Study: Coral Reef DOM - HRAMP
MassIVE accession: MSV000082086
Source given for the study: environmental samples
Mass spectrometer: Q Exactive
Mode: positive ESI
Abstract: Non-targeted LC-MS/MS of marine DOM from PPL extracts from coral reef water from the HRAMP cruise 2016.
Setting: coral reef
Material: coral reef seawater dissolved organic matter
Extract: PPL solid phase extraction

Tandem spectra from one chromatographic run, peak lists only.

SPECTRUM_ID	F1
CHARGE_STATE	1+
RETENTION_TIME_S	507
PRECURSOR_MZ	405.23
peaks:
93.0700(6)  95.0855(6)  97.0650(4)  107.0850(6)  109.0650(4)  109.1013(5)
119.0856(6)  121.1012(6)  123.0792(4)  133.1013(4)  167.1581(4)  168.8252(4)
171.1173(6)  185.1321(5)  211.1486(4)  223.1490(4)  281.1886(5)  289.1790(4)
369.2061(6)  373.1990(5)  387.1763(6)  405.2269(100)

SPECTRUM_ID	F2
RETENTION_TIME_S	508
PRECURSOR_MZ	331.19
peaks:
85.0285(22)  93.0700(6)  95.0857(7)  105.0696(5)  107.0857(8)  119.0855(9)
131.0851(5)  133.1014(8)  159.1166(7)  169.1017(6)  175.1115(5)  183.1164(5)
185.0963(6)  187.1120(6)  197.1346(5)  225.1629(7)  257.1522(5)  267.1740(5)
285.1847(17)  313.1445(6)  313.1797(19)  331.1885(100)

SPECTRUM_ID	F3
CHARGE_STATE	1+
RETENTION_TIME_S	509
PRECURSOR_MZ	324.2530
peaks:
84.0808(4)  94.0651(4)  95.0857(7)  98.0963(11)  100.0758(100)  105.0698(3)
107.0853(3)  109.1011(9)  124.1119(16)  136.1123(3)  154.1227(22)  164.1070(7)
172.1332(15)  189.1639(4)  207.1746(17)  279.0930(9)  288.2028(3)  288.2310(12)
292.1598(2)  306.2421(25)  307.1881(4)  324.2532(74)

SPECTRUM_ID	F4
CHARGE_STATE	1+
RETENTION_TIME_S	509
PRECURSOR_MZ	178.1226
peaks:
91.0543(12)  119.0492(43)  178.1227(100)

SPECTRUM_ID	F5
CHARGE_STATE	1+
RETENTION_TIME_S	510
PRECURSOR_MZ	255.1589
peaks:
95.0856(5)  107.0855(3)  109.1012(14)  111.0809(2)  125.0962(4)  135.0804(3)
137.0962(5)  139.0754(11)  149.1326(10)  151.1119(2)  151.1483(9)  153.0911(2)
167.1431(8)  191.1431(4)  193.1591(4)  195.1380(100)  255.1587(12)

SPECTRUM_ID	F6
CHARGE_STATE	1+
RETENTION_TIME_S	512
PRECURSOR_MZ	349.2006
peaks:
81.0700(6)  95.0855(13)  105.0695(6)  107.0856(10)  109.1013(10)  119.0857(12)
123.0807(6)  143.0856(6)  157.1015(15)  159.1169(11)  173.1325(11)  199.1121(11)
201.1275(6)  217.1225(14)  271.1684(13)  285.1848(12)  313.1785(11)  313.2154(9)
317.1723(5)  331.1900(20)  331.2281(14)  349.1993(100)

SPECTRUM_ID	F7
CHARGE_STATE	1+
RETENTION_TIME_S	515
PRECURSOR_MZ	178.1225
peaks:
88.0217(1)  91.0543(13)  119.0492(42)  122.0602(3)  178.1227(100)

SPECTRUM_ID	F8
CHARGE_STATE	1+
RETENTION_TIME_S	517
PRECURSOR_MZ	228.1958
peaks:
79.0544(6)  81.0701(25)  83.0858(7)  91.0543(5)  93.0700(6)  95.0856(33)
97.0648(6)  100.0758(3)  105.0699(7)  109.1012(6)  111.0806(3)  119.0856(10)
121.1013(2)  133.1012(11)  135.1167(7)  137.1324(3)  161.1326(21)  178.1588(6)
179.1431(8)  196.1696(25)  211.1695(13)  228.1960(100)

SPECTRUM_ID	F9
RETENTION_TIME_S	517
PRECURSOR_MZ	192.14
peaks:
91.0543(3)  100.0755(6)  108.0807(19)  109.0648(4)  119.0492(97)  128.0193(16)
133.0646(7)  165.0631(2)  192.1383(100)

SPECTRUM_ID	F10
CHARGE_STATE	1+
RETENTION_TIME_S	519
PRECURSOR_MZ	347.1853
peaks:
80.9481(4)  95.0856(9)  121.1014(14)  145.1011(9)  147.1171(8)  159.1171(25)
161.1324(8)  171.1170(7)  183.1174(4)  187.1112(8)  201.1271(9)  205.1216(13)
221.1540(11)  229.1226(12)  245.1535(7)  247.1320(13)  269.1528(4)  283.1690(8)
301.1800(6)  329.1741(12)  329.2103(7)  347.1842(100)

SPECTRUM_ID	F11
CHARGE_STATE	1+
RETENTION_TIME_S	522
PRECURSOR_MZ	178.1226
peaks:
91.0543(12)  119.0492(41)  178.1227(100)

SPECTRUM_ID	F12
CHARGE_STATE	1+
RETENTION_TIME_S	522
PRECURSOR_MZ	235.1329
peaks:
81.0699(6)  93.0699(7)  95.0856(6)  105.0701(8)  107.0854(8)  119.0857(12)
121.1014(7)  133.1008(14)  147.1172(11)  149.0963(7)  152.9473(10)  161.0963(9)
161.1326(6)  170.9578(9)  171.1170(7)  175.1117(52)  175.1479(9)  189.1272(21)
189.1634(6)  217.1229(7)  217.1589(8)  235.1331(100)

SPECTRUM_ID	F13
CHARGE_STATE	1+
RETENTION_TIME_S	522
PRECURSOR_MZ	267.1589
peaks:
99.0442(24)  105.0698(6)  107.0855(5)  109.0649(5)  119.0854(8)  131.0703(5)
133.1011(6)  137.0963(7)  147.1170(8)  149.0961(6)  161.0966(4)  161.1326(4)
165.0912(4)  171.1165(4)  175.1118(40)  189.1275(13)  193.1222(10)  207.1382(4)
209.0922(8)  235.1330(100)  249.1491(4)  267.1585(7)

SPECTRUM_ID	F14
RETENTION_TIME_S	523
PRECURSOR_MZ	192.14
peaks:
100.0757(7)  105.0698(2)  110.0087(3)  119.0492(95)  128.0192(18)  133.0649(10)
146.0297(4)  192.1383(100)

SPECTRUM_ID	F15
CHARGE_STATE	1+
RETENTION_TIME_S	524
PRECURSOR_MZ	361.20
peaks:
95.0856(3)  107.0854(4)  109.1012(4)  119.0857(3)  125.0962(3)  145.1010(4)
157.1009(4)  161.1318(3)  175.1120(3)  179.1072(3)  197.1323(4)  199.1116(4)
209.1321(3)  223.1477(3)  227.1408(3)  297.2184(3)  315.1946(3)  325.2149(3)
329.1737(3)  343.1901(5)  343.2267(4)  361.1983(100)

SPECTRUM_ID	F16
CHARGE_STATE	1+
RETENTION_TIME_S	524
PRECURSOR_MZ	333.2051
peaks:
81.0701(5)  93.0699(10)  95.0856(6)  105.0700(5)  107.0856(10)  109.1013(4)
119.0854(5)  121.1012(12)  133.1012(5)  153.0910(6)  157.1019(5)  171.1171(4)
173.1322(10)  187.1481(5)  231.1384(5)  255.1754(4)  273.1840(5)  287.1634(10)
287.2006(13)  297.1848(4)  315.1953(17)  333.2040(100)

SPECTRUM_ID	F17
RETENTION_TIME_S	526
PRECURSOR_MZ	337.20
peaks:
81.0703(10)  95.0854(16)  97.0287(12)  105.0702(8)  107.0857(9)  109.0651(10)
119.0855(9)  121.1013(24)  133.1012(10)  149.0960(9)  151.0758(10)  157.1012(9)
171.1169(9)  193.1226(24)  241.1592(9)  259.1695(9)  273.1845(10)  301.1801(15)
301.2145(8)  319.1542(11)  319.1909(29)  337.1990(100)

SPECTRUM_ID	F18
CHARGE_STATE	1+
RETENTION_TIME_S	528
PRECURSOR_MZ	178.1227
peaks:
88.0217(1)  91.0543(12)  119.0493(42)  178.1228(100)

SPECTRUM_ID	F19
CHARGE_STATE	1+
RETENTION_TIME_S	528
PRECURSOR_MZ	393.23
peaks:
95.0857(5)  107.0853(4)  109.1013(4)  119.0857(3)  121.1011(4)  123.0805(3)
131.0854(3)  133.0645(3)  133.1013(4)  145.1013(3)  149.0964(3)  151.0774(2)
159.1179(3)  171.1168(3)  189.1274(3)  209.1325(3)  227.1434(3)  287.1603(9)
315.1945(5)  319.1882(100)  346.7726(2)  375.2148(4)

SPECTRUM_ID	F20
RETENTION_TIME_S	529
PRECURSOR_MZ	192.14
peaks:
100.0758(7)  105.0700(3)  110.0085(4)  119.0493(92)  128.0195(20)  133.0650(12)
146.0299(4)  192.1384(100)

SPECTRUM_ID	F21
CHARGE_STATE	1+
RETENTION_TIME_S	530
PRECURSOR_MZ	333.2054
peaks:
81.0701(11)  93.0702(5)  95.0493(5)  95.0857(14)  109.1011(9)  119.0857(11)
123.0807(5)  133.1009(14)  135.0805(5)  145.1009(17)  147.1167(9)  159.1169(20)
173.1324(5)  185.1327(11)  211.1479(5)  227.1794(5)  269.1862(7)  287.2002(15)
297.1837(5)  315.1599(5)  315.1953(32)  333.2042(100)

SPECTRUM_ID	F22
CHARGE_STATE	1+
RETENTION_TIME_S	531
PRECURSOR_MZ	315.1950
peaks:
81.0700(5)  95.0857(14)  105.0337(6)  107.0856(4)  109.1013(5)  119.0856(4)
121.1012(6)  143.0857(5)  145.1008(4)  147.1171(5)  149.0598(68)  159.1168(7)
171.1170(6)  195.1159(5)  209.1315(6)  241.1588(4)  255.1748(6)  259.1328(4)
269.1893(5)  297.1526(4)  297.1845(26)  315.1944(100)

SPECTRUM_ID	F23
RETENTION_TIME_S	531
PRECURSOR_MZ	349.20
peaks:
81.0702(5)  95.0856(11)  105.0700(4)  107.0856(6)  109.1013(5)  119.0856(16)
121.1012(6)  123.1169(5)  145.1015(12)  147.1165(6)  157.1008(5)  159.1174(5)
161.1326(5)  169.1016(4)  197.1326(5)  271.1689(11)  285.1844(12)  303.1957(6)
313.1797(15)  331.1526(5)  331.1891(20)  349.1986(100)

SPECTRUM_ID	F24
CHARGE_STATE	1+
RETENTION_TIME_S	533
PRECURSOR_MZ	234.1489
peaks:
130.0652(8)  143.0855(3)  144.0809(6)  155.0729(3)  170.0966(100)  172.0759(21)
187.0991(31)  202.1227(46)  234.1514(7)

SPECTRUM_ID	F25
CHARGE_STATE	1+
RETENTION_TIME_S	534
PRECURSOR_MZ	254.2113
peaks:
81.0702(9)  83.0856(23)  93.0698(6)  95.0492(44)  95.0856(40)  96.0527(23)
97.1012(6)  107.0855(8)  109.1013(29)  110.0963(6)  111.1172(6)  121.1015(13)
127.0755(26)  128.0784(25)  135.1171(25)  138.1280(9)  152.1435(13)  191.1799(8)
208.2063(39)  218.1904(6)  236.2012(12)  254.2115(100)

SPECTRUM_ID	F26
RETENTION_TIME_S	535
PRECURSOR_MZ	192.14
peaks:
100.0757(5)  105.0699(3)  110.0088(4)  119.0493(97)  128.0193(21)  133.0649(8)
146.0298(3)  192.1384(100)

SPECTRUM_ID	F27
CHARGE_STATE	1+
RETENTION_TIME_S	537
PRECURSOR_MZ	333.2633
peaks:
81.0701(49)  85.0650(14)  85.1014(17)  93.0700(14)  95.0857(47)  107.0857(14)
109.1013(34)  113.0962(30)  121.1013(18)  123.1170(19)  127.1118(19)  133.1012(16)
135.1170(25)  139.1119(12)  147.1171(12)  149.1324(11)  153.1277(10)  165.1275(11)
169.1226(9)  187.1327(17)  261.2211(14)  279.2318(100)

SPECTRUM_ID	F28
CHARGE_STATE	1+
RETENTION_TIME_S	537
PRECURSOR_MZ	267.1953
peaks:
81.0703(3)  95.0855(6)  107.0855(5)  109.1013(4)  119.0858(4)  121.1010(4)
123.1167(3)  133.1012(10)  135.1168(2)  147.1169(12)  149.1324(3)  161.1327(9)
163.1483(14)  165.1279(4)  177.1640(7)  189.1639(19)  203.1796(16)  207.1746(5)
213.1638(8)  221.1903(16)  231.1747(6)  249.1849(100)

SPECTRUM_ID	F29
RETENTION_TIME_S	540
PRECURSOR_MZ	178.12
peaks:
88.0217(1)  91.0543(12)  119.0492(43)  122.0318(2)  149.0235(13)  150.0269(49)
178.1227(100)

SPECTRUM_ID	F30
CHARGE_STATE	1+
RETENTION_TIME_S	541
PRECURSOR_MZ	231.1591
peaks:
79.0542(5)  81.0700(18)  83.0494(4)  83.0858(7)  88.9364(4)  93.0699(19)
95.0855(6)  97.0649(20)  105.0703(4)  107.0858(29)  109.1016(8)  111.1170(5)
121.1014(22)  135.1168(100)  145.1010(9)  153.1275(69)  157.1012(7)  163.1117(25)
171.1170(6)  185.1337(9)  213.1285(5)  231.1583(38)

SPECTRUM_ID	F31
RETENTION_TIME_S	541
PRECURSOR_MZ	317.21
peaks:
81.0701(16)  93.0700(11)  95.0855(13)  109.1012(11)  119.0854(12)  121.1012(15)
123.0807(12)  125.0596(16)  133.1012(25)  135.0802(13)  145.1008(12)  147.1169(15)
159.1173(16)  173.1316(11)  183.1171(16)  185.1323(12)  187.1118(11)  197.1324(14)
201.1268(11)  271.1692(17)  299.1999(39)  317.2105(100)

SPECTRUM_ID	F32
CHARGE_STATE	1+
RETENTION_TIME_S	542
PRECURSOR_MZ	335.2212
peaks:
81.0702(15)  93.0702(13)  95.0856(13)  107.0854(15)  109.1013(8)  119.0853(7)
121.1013(15)  133.1010(8)  145.1019(6)  147.1166(13)  149.0960(6)  159.1169(6)
183.1169(6)  197.1324(6)  243.1398(11)  243.1734(6)  271.1695(12)  275.1640(6)
299.1993(13)  317.1731(6)  317.2105(16)  335.2197(100)

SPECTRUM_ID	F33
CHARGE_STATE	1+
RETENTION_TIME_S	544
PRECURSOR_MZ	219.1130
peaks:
130.0651(2)  143.0731(3)  157.0889(10)  158.0967(100)  171.1044(5)  172.1122(52)
173.1201(86)  205.1101(2)  219.1136(13)

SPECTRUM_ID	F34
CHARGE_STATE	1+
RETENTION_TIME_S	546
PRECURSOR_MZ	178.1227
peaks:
91.0543(12)  119.0492(44)  150.0269(3)  178.1227(100)

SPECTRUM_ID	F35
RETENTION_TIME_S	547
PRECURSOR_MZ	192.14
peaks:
100.0758(6)  105.0700(2)  110.0087(4)  119.0493(96)  128.0193(23)  133.0649(14)
146.0300(4)  192.1383(100)

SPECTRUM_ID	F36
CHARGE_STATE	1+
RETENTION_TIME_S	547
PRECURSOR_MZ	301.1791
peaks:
93.0698(24)  95.0855(21)  107.0853(11)  119.0856(19)  121.1014(18)  123.0802(7)
133.1012(28)  143.0853(7)  145.1015(13)  157.1016(12)  161.0967(12)  171.1169(18)
197.1321(12)  199.1119(19)  217.1225(13)  227.1433(6)  237.1640(13)  240.2321(13)
255.1743(16)  283.1691(35)  283.2048(7)  301.1786(100)

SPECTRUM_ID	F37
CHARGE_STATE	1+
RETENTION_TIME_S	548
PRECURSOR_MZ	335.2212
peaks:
81.0700(13)  95.0857(11)  107.0854(12)  109.1012(13)  119.0857(9)  121.1015(11)
133.1011(11)  145.1012(9)  151.0754(11)  159.1167(8)  161.0962(10)  171.1172(8)
173.1324(12)  189.1276(12)  201.1269(15)  215.1435(12)  243.1379(13)  261.1488(18)
299.2000(11)  317.1740(9)  317.2114(22)  335.2207(100)

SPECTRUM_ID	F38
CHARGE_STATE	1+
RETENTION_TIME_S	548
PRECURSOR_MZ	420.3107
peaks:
79.0546(16)  81.0700(8)  90.9775(6)  93.0700(9)  94.0652(65)  95.0858(6)
96.0808(69)  97.0647(5)  107.0859(7)  119.0858(6)  121.0656(6)  121.1013(6)
147.1170(5)  150.1281(18)  204.1389(5)  205.1232(8)  222.1491(7)  361.9329(5)
384.2911(26)  402.2444(6)  402.3007(100)  420.3109(25)

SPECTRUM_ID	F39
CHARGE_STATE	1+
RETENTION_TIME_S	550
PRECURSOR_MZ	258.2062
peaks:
81.0701(9)  83.0857(8)  93.0700(4)  95.0856(8)  97.0649(2)  97.1013(6)
107.0856(7)  109.1014(2)  111.0804(3)  121.1012(6)  131.0857(2)  135.1167(2)
163.1483(21)  173.1325(7)  180.1748(23)  181.1588(10)  191.1431(2)  198.1852(4)
208.1696(5)  226.1804(100)  258.2044(2)

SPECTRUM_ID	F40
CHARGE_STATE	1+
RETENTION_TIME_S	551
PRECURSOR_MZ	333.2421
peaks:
81.0700(66)  83.0494(58)  91.0541(86)  93.0699(87)  95.0859(99)  107.0856(84)
109.0649(65)  109.1012(87)  113.0961(66)  119.0853(100)  121.1009(58)  133.1013(61)
145.1012(70)  157.1012(80)  159.1169(88)  171.1165(32)  173.1327(52)  175.1115(66)
193.1224(32)  315.1951(62)  315.2316(49)  333.2430(43)

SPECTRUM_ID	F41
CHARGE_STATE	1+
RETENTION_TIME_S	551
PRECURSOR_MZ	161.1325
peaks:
91.0543(29)  105.0699(24)  119.0856(36)  133.1012(29)  161.1326(100)

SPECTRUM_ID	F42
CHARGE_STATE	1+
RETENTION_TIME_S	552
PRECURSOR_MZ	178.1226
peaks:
91.0543(12)  119.0492(44)  150.0265(2)  178.1227(100)

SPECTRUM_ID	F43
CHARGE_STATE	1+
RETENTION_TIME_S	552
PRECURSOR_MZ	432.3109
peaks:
81.0701(3)  91.0543(11)  93.0699(8)  95.0492(4)  95.0856(11)  96.0809(6)
105.0700(3)  107.0855(5)  109.1016(5)  119.0856(51)  121.0649(3)  136.1122(8)
137.0963(4)  147.1168(16)  157.1013(4)  175.1114(4)  189.1274(12)  227.1435(5)
244.1693(6)  396.2900(100)  414.3002(14)  432.3125(21)

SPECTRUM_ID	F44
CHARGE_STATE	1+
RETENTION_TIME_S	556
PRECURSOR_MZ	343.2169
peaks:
105.0337(2)  158.0964(4)  163.0753(2)  287.1549(3)  302.1000(3)  313.1693(98)
327.1853(38)  328.1928(29)  343.2188(100)

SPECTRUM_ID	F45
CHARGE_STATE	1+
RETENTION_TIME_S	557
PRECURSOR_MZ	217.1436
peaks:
79.0544(5)  80.9480(5)  81.0700(6)  83.0493(2)  83.0857(19)  93.0699(7)
97.1013(67)  107.0856(28)  109.1012(3)  111.0803(3)  125.0961(100)  135.0805(22)
149.1327(5)  153.0911(20)  157.1225(7)  167.1433(3)  171.1018(4)  185.1177(3)
203.1277(59)

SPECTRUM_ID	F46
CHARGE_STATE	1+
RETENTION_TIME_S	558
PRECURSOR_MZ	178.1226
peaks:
88.0217(1)  91.0543(10)  119.0492(41)  150.0266(1)  178.1227(100)

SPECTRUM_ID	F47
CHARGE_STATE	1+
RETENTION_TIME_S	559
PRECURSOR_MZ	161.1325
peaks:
81.0699(2)  91.0543(19)  105.0700(15)  119.0856(21)  131.0852(1)  133.0645(1)
133.1012(17)  146.1091(2)  161.1326(100)

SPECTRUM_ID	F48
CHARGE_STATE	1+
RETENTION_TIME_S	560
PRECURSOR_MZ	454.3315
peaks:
93.0700(64)  95.0856(39)  105.0700(48)  107.0854(64)  109.1010(39)  119.0855(77)
121.0649(50)  121.1012(74)  131.0857(42)  133.1011(63)  135.1169(62)  145.1015(51)
147.0808(61)  147.1172(61)  159.1171(64)  161.1324(51)  171.1173(43)  173.1325(63)
175.1486(39)  187.1480(77)  436.3230(99)  454.3341(100)

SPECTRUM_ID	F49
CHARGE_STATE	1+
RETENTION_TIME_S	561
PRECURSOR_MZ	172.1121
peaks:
88.9526(2)  89.0711(1)  89.9399(1)  109.1009(2)  130.0610(19)  130.9659(5)
144.0802(2)  148.9772(9)  157.0887(60)  172.1120(100)

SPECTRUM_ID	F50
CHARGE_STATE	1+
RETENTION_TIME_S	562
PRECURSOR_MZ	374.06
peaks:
81.0698(5)  90.9761(5)  98.9843(85)  101.0711(100)  107.0851(4)  174.9918(8)
176.9890(6)  200.0124(6)  222.1298(5)  252.9967(5)  269.1547(5)  333.1676(6)
360.6684(5)

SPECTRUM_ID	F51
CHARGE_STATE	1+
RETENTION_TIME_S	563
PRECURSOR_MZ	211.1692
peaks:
81.0702(44)  83.0857(35)  91.0544(13)  93.0699(22)  95.0857(100)  97.0649(14)
97.1012(23)  105.0699(11)  107.0855(18)  109.1013(58)  111.0802(13)  119.0856(33)
121.1014(13)  133.1011(34)  135.1170(14)  137.0961(13)  147.1170(19)  149.1327(12)
151.1482(15)  175.1485(60)  193.1591(25)  211.1693(21)

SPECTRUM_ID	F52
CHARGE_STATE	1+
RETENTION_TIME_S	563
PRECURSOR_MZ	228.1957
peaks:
81.0701(39)  83.0857(38)  93.0699(12)  95.0856(100)  97.0648(9)  97.1012(29)
105.0699(7)  107.0855(8)  109.1012(68)  111.0805(11)  119.0856(18)  123.1168(8)
133.1012(23)  135.1167(7)  137.0961(9)  147.1168(13)  149.1326(8)  151.1482(13)
175.1482(79)  193.1587(33)  211.1693(11)  228.1959(16)

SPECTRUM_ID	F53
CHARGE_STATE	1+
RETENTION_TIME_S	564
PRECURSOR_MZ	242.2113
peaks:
79.0545(3)  81.0701(14)  83.0857(9)  91.0544(3)  93.0699(8)  95.0856(23)
97.0647(4)  97.1013(5)  105.0700(4)  107.0855(4)  109.1012(14)  111.0805(3)
119.0857(8)  121.1012(3)  133.1012(9)  147.1168(4)  175.1484(13)  192.1747(3)
193.1588(4)  210.1854(26)  225.1851(10)  242.2116(100)

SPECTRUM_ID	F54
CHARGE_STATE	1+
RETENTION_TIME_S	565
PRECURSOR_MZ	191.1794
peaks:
83.0857(15)  91.0543(3)  93.0700(8)  95.0857(5)  97.1014(3)  105.0701(4)
107.0856(22)  109.1012(5)  119.0856(10)  121.1013(25)  133.1013(5)  135.1169(100)
149.1325(10)  191.1795(32)

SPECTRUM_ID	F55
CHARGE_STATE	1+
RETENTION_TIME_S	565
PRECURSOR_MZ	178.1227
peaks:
91.0543(13)  119.0493(44)  178.1228(100)

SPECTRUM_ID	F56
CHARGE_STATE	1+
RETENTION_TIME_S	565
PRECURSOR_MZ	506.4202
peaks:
84.0809(6)  318.2787(2)  334.3101(3)  362.3057(6)  452.3867(4)  470.3994(20)
488.4100(98)  506.4205(100)

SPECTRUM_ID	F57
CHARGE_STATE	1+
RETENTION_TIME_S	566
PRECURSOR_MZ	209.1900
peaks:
81.0702(4)  83.0857(14)  84.9599(17)  85.0649(4)  85.1013(12)  93.0700(5)
95.0856(29)  97.0649(5)  107.0856(17)  109.1013(17)  111.0805(8)  121.1013(13)
125.0962(37)  135.1169(30)  139.1119(4)  149.1327(6)  150.0662(12)  151.1484(5)
153.1275(56)  167.1431(10)  191.1795(9)  209.1901(100)

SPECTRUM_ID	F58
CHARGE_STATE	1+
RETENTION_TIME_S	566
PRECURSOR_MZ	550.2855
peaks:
101.0596(7)  111.0442(38)  129.0550(7)  143.0705(11)  169.0865(7)  187.0966(93)
201.1120(100)  201.7767(6)  227.1289(6)  362.2235(11)  373.1863(31)  387.2013(32)
442.3748(5)

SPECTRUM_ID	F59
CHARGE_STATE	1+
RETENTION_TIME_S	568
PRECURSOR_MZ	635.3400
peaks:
184.8184(1)  204.0630(1)  226.9522(2)  305.9303(1)  449.2159(1)  509.2362(12)
553.2619(26)  595.4863(1)  635.3397(100)

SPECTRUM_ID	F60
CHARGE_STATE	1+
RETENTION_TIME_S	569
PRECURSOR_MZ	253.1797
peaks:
81.0701(5)  93.0699(3)  95.0492(15)  95.0855(9)  107.0856(4)  109.1011(6)
111.0806(3)  113.0597(4)  119.0856(4)  121.1013(4)  123.1168(3)  133.1009(5)
135.0805(8)  135.1171(4)  175.1481(5)  179.1065(9)  189.1643(2)  191.1425(12)
197.1172(100)  221.1535(3)  235.1692(10)  253.1797(51)

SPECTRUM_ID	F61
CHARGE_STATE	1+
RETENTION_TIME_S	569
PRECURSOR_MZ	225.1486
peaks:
81.0702(12)  93.0698(9)  95.0854(11)  99.0442(16)  107.0855(25)  109.1011(16)
119.0856(16)  121.1012(14)  123.0806(27)  123.1168(10)  124.0869(9)  125.0710(18)
125.0962(18)  137.0962(11)  147.1169(22)  149.0963(16)  149.1325(11)  163.1117(12)
165.1278(23)  189.1279(14)  207.1381(100)  225.1484(24)

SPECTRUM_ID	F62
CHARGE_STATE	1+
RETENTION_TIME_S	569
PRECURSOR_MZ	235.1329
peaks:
93.0700(3)  95.0856(2)  105.0700(3)  107.0857(3)  119.0857(4)  123.0444(3)
133.1009(3)  147.1165(3)  151.0756(7)  161.0600(10)  161.1327(2)  162.0673(3)
175.0748(4)  175.1117(5)  175.1481(3)  179.0704(66)  179.1059(3)  189.1279(6)
193.0866(3)  217.1225(13)  217.1588(3)  235.1331(100)

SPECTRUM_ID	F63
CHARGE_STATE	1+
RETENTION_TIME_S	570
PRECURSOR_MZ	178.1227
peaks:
91.0543(12)  119.0492(42)  178.1227(100)
